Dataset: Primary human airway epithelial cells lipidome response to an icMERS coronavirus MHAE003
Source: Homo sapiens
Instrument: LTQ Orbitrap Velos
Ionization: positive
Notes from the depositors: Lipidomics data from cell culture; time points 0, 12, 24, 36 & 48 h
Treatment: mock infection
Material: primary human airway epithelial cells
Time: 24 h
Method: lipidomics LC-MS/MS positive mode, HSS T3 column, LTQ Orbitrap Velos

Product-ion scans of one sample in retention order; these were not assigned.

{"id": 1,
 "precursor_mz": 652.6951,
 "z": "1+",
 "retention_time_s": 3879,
 "mzs": [616.890,634.878,635.877],
 "intensities": [5,100,13]}

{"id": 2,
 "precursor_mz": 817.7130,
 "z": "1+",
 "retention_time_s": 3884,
 "mzs": [184.162,185.133,633.767,801.041],
 "intensities": [100,12,8,14]}

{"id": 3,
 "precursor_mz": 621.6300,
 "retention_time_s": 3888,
 "mzs": [562.030,565.769,585.923,589.952,590.981,592.874,593.817,602.880,603.839,604.882,605.756],
 "intensities": [4,5,2,2,3,4,15,13,44,100,2]}

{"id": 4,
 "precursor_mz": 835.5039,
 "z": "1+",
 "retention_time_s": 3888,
 "mzs": [146.982,184.073,185.077,252.270,253.270,264.269,265.272,278.284,279.294,280.298,282.279,283.286,292.300,293.303,310.310,652.600,655.659,657.681,723.596,748.496,776.595,779.647],
 "intensities": [11,37,5,11,4,100,41,9,4,7,10,4,65,27,7,84,4,9,5,12,33,6]}

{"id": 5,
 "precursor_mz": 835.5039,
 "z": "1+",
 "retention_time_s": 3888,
 "mzs": [184.179,265.328,642.864,643.977,652.859,653.847,654.853,655.862,656.891,657.919,672.853,673.870,733.932,747.487,748.655,775.860,776.832,777.825,779.863,817.069,817.966,818.766],
 "intensities": [6,9,4,4,7,4,78,71,14,12,27,19,5,4,11,7,100,5,23,9,19,3]}

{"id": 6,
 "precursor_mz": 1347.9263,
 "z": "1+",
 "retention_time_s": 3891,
 "mzs": [340.409,606.793,762.725,770.940,774.804,796.254,817.956,822.860,916.120,948.061,957.486,1163.059,1210.733,1237.601,1247.370,1288.994,1289.607,1315.505,1317.476,1330.620,1331.276,1332.260],
 "intensities": [18,18,26,22,25,27,19,19,19,19,18,21,20,21,16,17,16,21,37,100,19,16]}

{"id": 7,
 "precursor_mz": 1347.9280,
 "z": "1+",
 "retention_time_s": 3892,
 "mzs": [354.392,731.144,748.915,757.225,773.940,794.132,798.592,824.576,1026.083,1106.346,1116.529,1148.145,1186.333,1200.242,1270.457,1272.533,1287.881,1302.535,1303.646,1329.755,1330.594,1331.263],
 "intensities": [45,24,41,40,44,23,38,23,33,25,43,55,58,30,52,33,38,32,58,23,100,32]}

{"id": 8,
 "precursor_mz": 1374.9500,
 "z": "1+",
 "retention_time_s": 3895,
 "mzs": [524.473,547.938,583.839,652.853,670.710,712.844,772.720,797.714,798.675,824.708,852.693,871.027,919.011,926.192,977.472,1262.833,1263.524,1269.708,1316.396,1339.587,1356.418,1357.364],
 "intensities": [26,29,26,36,43,43,53,44,29,48,100,28,27,47,28,70,49,31,29,43,60,69]}

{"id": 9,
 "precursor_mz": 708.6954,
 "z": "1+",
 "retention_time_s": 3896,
 "mzs": [429.258,443.272,457.285,471.300,485.318,499.333,513.349,527.363,541.380,555.398,569.413,583.422,597.443,653.505],
 "intensities": [2,3,2,3,5,7,5,5,11,4,3,3,100,82]}

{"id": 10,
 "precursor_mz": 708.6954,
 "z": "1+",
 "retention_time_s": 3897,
 "mzs": [597.671,651.946,653.752,654.760,664.704,690.953,691.927,692.858],
 "intensities": [8,2,100,3,2,4,7,2]}

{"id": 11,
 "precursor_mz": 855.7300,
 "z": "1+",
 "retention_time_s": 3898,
 "mzs": [184.195,630.874,699.949,700.917,701.963,713.896,714.948,715.871,741.995,742.953,743.939,795.867,796.873,819.839,837.100,838.040,838.978],
 "intensities": [81,4,2,7,2,7,100,3,6,39,18,5,15,2,4,39,2]}

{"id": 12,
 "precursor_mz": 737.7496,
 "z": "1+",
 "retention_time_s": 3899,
 "mzs": [467.657,481.553,547.837,551.783,569.761,624.830,625.777,639.768,650.867,678.049,679.931,681.143,681.824,682.857,701.969,702.903,704.029,705.784,709.756,719.236,719.949,720.848],
 "intensities": [6,55,6,27,6,12,7,6,9,12,12,9,81,6,14,26,5,9,9,17,100,38]}

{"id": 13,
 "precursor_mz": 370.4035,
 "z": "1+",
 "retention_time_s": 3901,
 "mzs": [95.105,135.125,193.174,195.190,203.209,216.943,237.212,248.312,255.091,269.128,272.319,274.322,295.161,296.679,297.350,298.222,301.182,311.201,329.116,340.972,353.705],
 "intensities": [3,4,5,6,5,100,3,2,2,5,3,2,4,3,4,2,6,8,43,6,14]}

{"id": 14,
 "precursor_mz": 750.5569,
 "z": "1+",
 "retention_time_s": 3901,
 "mzs": [184.162,390.384,552.779,609.890,626.841,649.820,663.881,676.770,690.830,692.969,693.866,694.868,705.013,705.889,707.635,715.040,715.993,717.043,718.955,731.985,732.935,733.914],
 "intensities": [11,18,6,7,10,5,5,7,9,11,10,22,7,12,33,10,19,7,6,37,100,24]}

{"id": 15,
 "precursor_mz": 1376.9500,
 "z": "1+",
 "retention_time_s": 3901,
 "mzs": [364.424,643.689,751.291,788.017,799.855,824.100,879.105,963.799,1011.385,1091.184,1120.505,1124.184,1149.325,1160.162,1184.538,1214.490,1222.258,1257.396,1265.088,1359.389,1363.292,1368.375],
 "intensities": [25,28,30,23,33,27,23,25,35,25,47,40,34,30,25,25,27,43,30,100,24,28]}

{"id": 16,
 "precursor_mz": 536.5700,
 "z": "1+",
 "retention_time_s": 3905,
 "mzs": [281.147,503.291,517.742,518.714,519.370],
 "intensities": [25,38,28,100,100]}

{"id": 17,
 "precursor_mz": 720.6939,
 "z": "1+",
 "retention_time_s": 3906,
 "mzs": [184.172,450.418,451.373,549.796,550.828,576.614,577.573,579.746,601.818,633.875,644.823,657.872,662.197,662.877,663.889,674.053,684.911,685.856,701.938,702.933,703.949,705.993],
 "intensities": [56,14,14,9,6,7,16,20,6,12,20,6,6,34,8,6,8,20,34,100,47,9]}

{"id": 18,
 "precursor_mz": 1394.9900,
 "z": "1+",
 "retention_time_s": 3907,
 "mzs": [546.629,547.644,548.851,573.675,574.811,607.188,738.960,821.111,821.863,822.673,846.714,847.758,848.935,849.636,850.792,876.884,900.669,908.582,968.158,1008.007,1171.369,1253.651],
 "intensities": [13,30,30,21,16,14,9,16,28,100,25,28,52,11,21,14,13,10,11,10,10,14]}

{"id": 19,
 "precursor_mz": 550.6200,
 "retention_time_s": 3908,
 "mzs": [452.717,531.769,532.780,533.737],
 "intensities": [16,26,100,17]}

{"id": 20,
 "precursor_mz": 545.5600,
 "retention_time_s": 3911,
 "mzs": [121.129,123.096,125.113,149.130,153.156,167.126,191.220,205.261,209.205,233.195,234.211,335.319,419.650,443.679,471.555,487.655,501.712,509.684,526.850,527.718,528.633],
 "intensities": [3,7,3,5,2,11,12,3,2,11,5,3,3,3,2,8,4,3,5,100,9]}

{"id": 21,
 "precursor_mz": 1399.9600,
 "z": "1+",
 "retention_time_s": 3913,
 "mzs": [547.736,548.747,549.815,550.822,551.783,575.676,576.776,578.823,796.791,805.616,806.795,821.710,822.736,823.738,824.745,825.631,849.751,850.733,851.736,852.772,853.770,1382.468],
 "intensities": [10,21,38,22,12,11,31,19,18,10,12,18,76,100,68,27,15,55,85,69,20,13]}

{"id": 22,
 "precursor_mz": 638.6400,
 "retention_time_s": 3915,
 "mzs": [220.270,262.318,354.433,526.698,562.763,576.823,578.933,580.738,582.704,590.840,591.857,602.796,603.931,610.994,619.942,620.838,621.728],
 "intensities": [2,8,3,3,2,5,7,2,4,3,3,9,2,3,10,100,6]}

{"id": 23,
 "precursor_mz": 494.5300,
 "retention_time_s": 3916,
 "mzs": [476.705],
 "intensities": [100]}

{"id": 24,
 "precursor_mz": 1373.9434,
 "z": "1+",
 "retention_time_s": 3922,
 "mzs": [381.261,497.975,547.691,673.889,749.926,781.876,797.749,823.852,849.738,861.506,878.304,1024.021,1075.120,1101.903,1124.412,1158.822,1256.748,1297.820,1328.622,1339.332,1342.290,1358.568],
 "intensities": [40,37,56,63,44,74,53,29,48,38,24,32,69,26,36,31,95,40,75,32,100,53]}

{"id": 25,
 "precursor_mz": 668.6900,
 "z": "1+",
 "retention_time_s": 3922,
 "mzs": [436.700,468.671,482.683,496.726,510.754,594.826,606.977,608.845,622.876,632.878,634.897,649.998,650.878,651.916],
 "intensities": [5,7,10,3,3,2,2,3,5,5,3,3,100,3]}

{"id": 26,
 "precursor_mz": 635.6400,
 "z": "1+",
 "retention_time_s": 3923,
 "mzs": [95.085,106.919,109.101,110.993,117.843,123.117,212.776,228.924,327.135,338.349,350.320,366.336,402.426,433.876,461.006,524.570,599.595],
 "intensities": [52,53,78,56,45,63,50,51,48,49,43,100,40,51,50,47,51]}

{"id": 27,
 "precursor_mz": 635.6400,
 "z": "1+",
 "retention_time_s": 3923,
 "mzs": [341.414,352.674,393.464,480.658,493.415,557.806,563.833,575.913,578.599,579.812,588.923,590.058,593.788,594.664,599.942,600.954,603.908,607.953,616.943,617.862,618.875,619.749],
 "intensities": [3,4,3,2,4,3,3,3,5,31,3,7,3,2,5,3,13,8,8,100,22,3]}

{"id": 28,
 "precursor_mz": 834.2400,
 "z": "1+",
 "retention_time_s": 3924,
 "mzs": [149.045,167.055,184.074,221.084,225.043,239.095,281.051,283.049,285.010,287.006,299.062,300.062,301.059,344.975,355.070,356.070,357.068,359.028,360.029,361.027,415.036,417.034],
 "intensities": [54,20,17,60,28,35,32,13,33,12,62,20,23,11,100,57,69,31,16,20,17,21]}

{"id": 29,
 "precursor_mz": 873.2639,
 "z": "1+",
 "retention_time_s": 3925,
 "mzs": [113.094,184.073,185.077,186.078,198.167,231.982,270.855,313.924,324.945,328.354,336.741,393.263,471.053,825.946],
 "intensities": [4,100,21,14,4,4,5,5,4,4,4,5,4,4]}

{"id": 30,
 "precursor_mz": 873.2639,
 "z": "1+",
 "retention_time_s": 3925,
 "mzs": [184.198,185.233,486.664,541.928,545.188,599.843,620.591,686.893,687.979,688.926,689.942,754.282,760.050,786.128,789.923,801.387,817.900,838.029,842.152,843.152,856.051,857.005],
 "intensities": [14,4,5,4,4,7,4,3,7,100,38,4,5,4,3,3,8,3,4,7,33,16]}

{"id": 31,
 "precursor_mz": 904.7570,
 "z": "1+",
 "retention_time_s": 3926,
 "mzs": [549.703,575.700,577.816,587.760,603.826,605.768,613.849,615.790,631.718,755.943,842.080,845.160,848.986,852.047,853.169,854.057,869.295,870.019,871.078,886.244,887.053,888.115],
 "intensities": [7,31,10,17,7,13,12,9,16,6,15,8,5,32,5,100,9,87,12,17,76,30]}

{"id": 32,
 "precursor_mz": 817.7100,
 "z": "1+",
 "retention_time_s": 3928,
 "mzs": [184.154,185.029,632.815,676.826,799.915],
 "intensities": [100,4,18,13,17]}

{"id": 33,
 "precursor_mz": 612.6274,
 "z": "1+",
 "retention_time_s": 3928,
 "mzs": [163.165,191.204,283.282,355.269,356.276,357.190,358.214,487.724,505.839,524.807,540.730,541.843,547.821,556.693,559.752,563.847,566.757,577.955,580.532,593.899,594.823,595.763],
 "intensities": [7,24,7,23,24,50,9,11,7,8,7,9,31,11,18,9,10,13,7,18,100,20]}

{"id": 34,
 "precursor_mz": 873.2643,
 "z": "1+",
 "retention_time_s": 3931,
 "mzs": [578.716,608.030,617.772,635.285,687.971,688.969,700.996,711.052,753.086,799.145,813.973,815.059,815.990,817.934,827.038,828.287,829.122,843.807,855.139,856.081,857.405,863.988],
 "intensities": [5,3,4,5,100,47,5,4,3,3,6,7,4,3,3,4,5,3,27,24,5,3]}

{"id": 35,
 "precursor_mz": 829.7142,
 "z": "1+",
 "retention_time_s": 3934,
 "mzs": [184.156,687.910,688.842,811.169,811.986],
 "intensities": [100,2,26,3,32]}

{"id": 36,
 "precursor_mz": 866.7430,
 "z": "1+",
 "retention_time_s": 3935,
 "mzs": [208.169,496.766,497.716,593.795,659.902,681.828,683.946,686.940,704.954,710.878,711.767,725.875,768.936,779.618,806.941,807.888,808.907,811.063,832.080,848.340,849.050,850.073],
 "intensities": [5,7,7,3,5,9,8,21,4,3,5,5,4,7,10,56,4,3,4,9,100,4]}

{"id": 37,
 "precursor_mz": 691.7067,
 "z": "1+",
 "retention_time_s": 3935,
 "mzs": [156.189,496.758,497.763,536.817,550.764,577.774,590.898,592.883,617.802,631.886,633.769,634.846,635.819,645.714,646.846,656.013,660.023,662.055,664.062,672.936,673.839,674.885],
 "intensities": [11,4,11,19,9,9,7,4,5,6,68,7,25,4,6,12,6,5,9,27,100,37]}

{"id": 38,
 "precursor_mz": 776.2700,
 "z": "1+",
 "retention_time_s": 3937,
 "mzs": [149.045,150.044,151.042,167.055,184.073,221.085,222.085,223.081,225.043,226.044,227.039,239.095,240.096,241.092,281.051,283.049,295.104,296.104,297.102,299.062,300.062,301.059],
 "intensities": [38,7,11,12,100,46,19,29,33,14,24,28,11,20,10,7,9,7,9,16,12,16]}

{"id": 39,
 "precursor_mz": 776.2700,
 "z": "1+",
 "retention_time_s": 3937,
 "mzs": [184.228,209.118,221.276,222.205,223.212,224.226,283.234,295.265,296.302,297.327,298.306,299.262,369.279,370.311,371.337,372.373,373.280,445.413,717.973,719.829,758.042,759.267],
 "intensities": [24,14,46,23,35,12,12,34,27,50,16,13,26,21,71,29,16,13,17,32,36,100]}

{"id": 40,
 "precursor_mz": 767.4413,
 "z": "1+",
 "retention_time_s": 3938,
 "mzs": [340.119,626.817,647.854,650.976,654.831,655.815,693.884,707.199,707.894,708.963,709.941,710.913,711.776,712.678,723.023,723.803,724.930,731.972,737.342,749.036,749.916,750.649],
 "intensities": [19,4,3,5,3,6,20,5,7,7,9,8,90,3,3,9,4,4,3,35,100,38]}

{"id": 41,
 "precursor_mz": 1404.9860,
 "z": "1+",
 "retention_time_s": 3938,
 "mzs": [473.278,537.721,672.681,715.813,844.761,1039.116,1065.247,1066.205,1099.216,1121.286,1132.035,1143.458,1144.650,1161.060,1181.854,1194.086,1203.215,1345.474,1363.075,1373.407,1386.637,1387.352],
 "intensities": [75,77,47,100,43,72,41,55,38,96,52,47,37,38,52,43,43,41,55,60,49,57]}

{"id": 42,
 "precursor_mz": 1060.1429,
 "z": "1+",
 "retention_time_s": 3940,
 "mzs": [102.099,184.073,268.833,382.075,394.822,431.303,471.334,472.335,494.747,510.566,524.576,536.576,548.994,568.505,661.497,806.239,840.467,864.027],
 "intensities": [6,7,6,7,6,70,11,13,6,6,100,100,6,5,7,6,5,7]}

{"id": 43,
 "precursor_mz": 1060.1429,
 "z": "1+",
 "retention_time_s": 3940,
 "mzs": [431.487,473.520,499.544,524.772,525.686,536.780,550.932,1042.125],
 "intensities": [20,4,2,100,3,37,4,6]}

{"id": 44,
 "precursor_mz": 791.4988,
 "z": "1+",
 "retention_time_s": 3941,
 "mzs": [184.182,322.118,323.212,371.358,419.326,435.533,526.721,568.943,605.857,606.788,607.738,651.765,668.884,691.958,734.016,734.912,735.853,736.759,749.856,773.965,775.099,775.751],
 "intensities": [6,52,17,5,6,100,7,5,8,20,93,7,16,11,7,12,10,27,9,40,86,58]}

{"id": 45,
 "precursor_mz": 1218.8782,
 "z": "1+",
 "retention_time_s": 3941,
 "mzs": [446.495,524.847,535.706,560.675,561.671,586.322,590.648,615.133,632.665,657.810,658.710,694.987,880.935,907.095,1051.063,1107.323,1159.682,1175.046,1185.524,1187.269,1201.214,1202.337],
 "intensities": [27,23,33,19,40,19,82,29,22,46,28,51,23,18,26,46,26,29,19,50,100,30]}

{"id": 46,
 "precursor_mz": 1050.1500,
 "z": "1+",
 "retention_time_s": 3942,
 "mzs": [296.331,524.577,525.580,526.584],
 "intensities": [2,52,100,49]}

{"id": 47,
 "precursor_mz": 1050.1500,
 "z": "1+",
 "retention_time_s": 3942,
 "mzs": [524.792,525.750,526.693],
 "intensities": [67,100,36]}

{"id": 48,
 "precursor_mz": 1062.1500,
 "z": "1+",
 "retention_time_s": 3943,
 "mzs": [184.077,294.782,300.326,363.075,431.305,432.079,432.311,459.339,475.334,524.576,525.578,526.583,533.838,536.576,537.580,538.593,552.607,568.291,581.375,582.222,893.828,1027.335],
 "intensities": [5,5,8,4,7,4,6,9,6,100,23,12,5,13,28,53,12,4,5,4,4,4]}

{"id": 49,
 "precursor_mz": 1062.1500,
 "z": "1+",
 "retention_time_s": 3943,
 "mzs": [431.507,459.475,460.565,474.536,475.513,505.711,506.780,510.811,524.834,525.765,526.754,536.827,537.792,538.766,539.682,552.786,697.936,795.530,986.176,1030.157,1044.191,1045.515],
 "intensities": [4,9,2,3,5,5,3,5,100,48,28,14,24,93,3,5,2,2,2,8,12,2]}

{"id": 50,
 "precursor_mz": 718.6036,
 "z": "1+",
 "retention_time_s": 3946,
 "mzs": [95.086,97.101,109.102,111.116,121.102,123.117,137.133,138.128,140.144,183.149,184.073,268.300,524.576,577.519,700.706],
 "intensities": [4,4,4,2,2,4,3,3,11,2,100,2,84,15,3]}

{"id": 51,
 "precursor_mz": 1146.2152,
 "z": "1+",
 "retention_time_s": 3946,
 "mzs": [98.051,154.964,229.832,259.804,267.268,268.302,296.331,323.330,405.086,477.438,506.566,524.576,592.644,595.293,620.942,622.648,651.504,657.485,677.940,1020.278],
 "intensities": [5,5,5,5,51,10,6,70,5,4,6,100,15,6,4,99,5,5,5,5]}

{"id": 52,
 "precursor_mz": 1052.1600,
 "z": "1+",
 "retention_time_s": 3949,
 "mzs": [269.303,297.335,524.577,525.581,526.584,527.587,528.589],
 "intensities": [2,2,18,69,100,66,15]}

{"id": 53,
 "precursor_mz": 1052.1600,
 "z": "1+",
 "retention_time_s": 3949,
 "mzs": [524.808,525.790,526.777,527.772,528.770],
 "intensities": [20,76,100,61,15]}

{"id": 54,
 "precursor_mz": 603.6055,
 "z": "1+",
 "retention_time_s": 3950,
 "mzs": [435.710,459.663,473.654,477.668,487.717,491.687,501.740,505.701,515.725,519.729,529.720,533.735,545.843,547.754,557.825,567.806,573.920,584.905,585.837,586.763],
 "intensities": [12,4,2,13,3,9,4,10,2,13,3,7,5,8,3,9,6,7,100,7]}

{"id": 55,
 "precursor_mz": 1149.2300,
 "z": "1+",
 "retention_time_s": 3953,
 "mzs": [524.784,525.799,622.880,623.909,624.893,625.895],
 "intensities": [11,10,3,14,96,100]}

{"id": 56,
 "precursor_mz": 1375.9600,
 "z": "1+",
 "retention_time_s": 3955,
 "mzs": [521.829,541.737,551.627,552.605,573.018,736.742,745.216,763.993,770.732,773.124,799.616,849.920,975.948,1005.370,1101.357,1173.413,1255.450,1273.959,1299.606,1330.393,1336.569,1359.749],
 "intensities": [40,55,38,59,62,26,80,35,83,34,33,30,41,28,28,82,26,58,30,70,100,68]}

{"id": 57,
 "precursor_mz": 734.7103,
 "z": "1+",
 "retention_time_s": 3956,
 "mzs": [184.187,185.172,437.482,519.566,524.833,545.776,547.788,573.780,593.677,658.880,671.837,674.920,676.372,676.997,689.983,697.999,698.968,699.964,700.853,715.954,716.922,717.870],
 "intensities": [100,7,17,35,7,8,13,9,10,40,6,7,19,49,10,7,10,25,6,37,68,56]}

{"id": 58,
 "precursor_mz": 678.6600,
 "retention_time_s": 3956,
 "mzs": [422.694,578.860,618.908,620.824,622.733,632.840,642.877,659.857,660.893,661.835],
 "intensities": [2,3,3,18,4,3,3,15,100,18]}

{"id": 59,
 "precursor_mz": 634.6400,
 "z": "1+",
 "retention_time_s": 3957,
 "mzs": [95.086,97.101,109.101,252.269,253.272,254.275,264.269,265.272,266.275,268.300,282.279,283.283,284.286,286.311,292.300,293.303,294.306,311.315,369.391,592.640,616.637,634.637],
 "intensities": [4,2,3,10,13,4,77,100,35,25,18,24,8,5,7,12,4,2,3,5,18,21]}

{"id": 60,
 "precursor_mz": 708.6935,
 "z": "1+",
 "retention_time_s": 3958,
 "mzs": [437.651,465.704,493.779,536.864,537.835,603.786,621.914,632.914,645.862,650.097,650.886,651.748,652.768,653.831,660.922,663.138,663.773,673.007,674.064,689.990,690.960,691.892],
 "intensities": [5,4,10,6,4,4,10,9,5,4,22,30,30,4,4,4,8,8,9,15,100,27]}

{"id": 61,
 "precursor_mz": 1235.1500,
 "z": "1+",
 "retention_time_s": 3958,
 "mzs": [524.832,525.850,577.807,578.667,604.675,605.682,606.734,630.728,631.705,633.642,640.576,646.876,652.819,657.612,658.875,711.068,711.905,842.369,1122.534,1176.404,1189.188,1217.395],
 "intensities": [47,23,37,23,58,67,36,26,79,28,27,28,29,25,37,33,33,23,37,26,23,100]}

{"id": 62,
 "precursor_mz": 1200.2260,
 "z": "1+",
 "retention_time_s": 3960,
 "mzs": [544.711,559.787,571.862,596.705,597.767,598.664,599.733,612.543,613.673,614.640,623.710,638.692,639.803,641.417,642.214,677.022,698.991,715.063,1142.394,1156.741,1182.447,1183.396],
 "intensities": [4,6,10,4,14,4,4,13,10,5,5,9,100,7,5,16,6,4,6,6,36,5]}

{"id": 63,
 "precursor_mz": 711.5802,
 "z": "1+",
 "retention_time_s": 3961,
 "mzs": [543.397,598.443,599.459,654.508,655.521,711.584],
 "intensities": [12,2,100,5,36,3]}
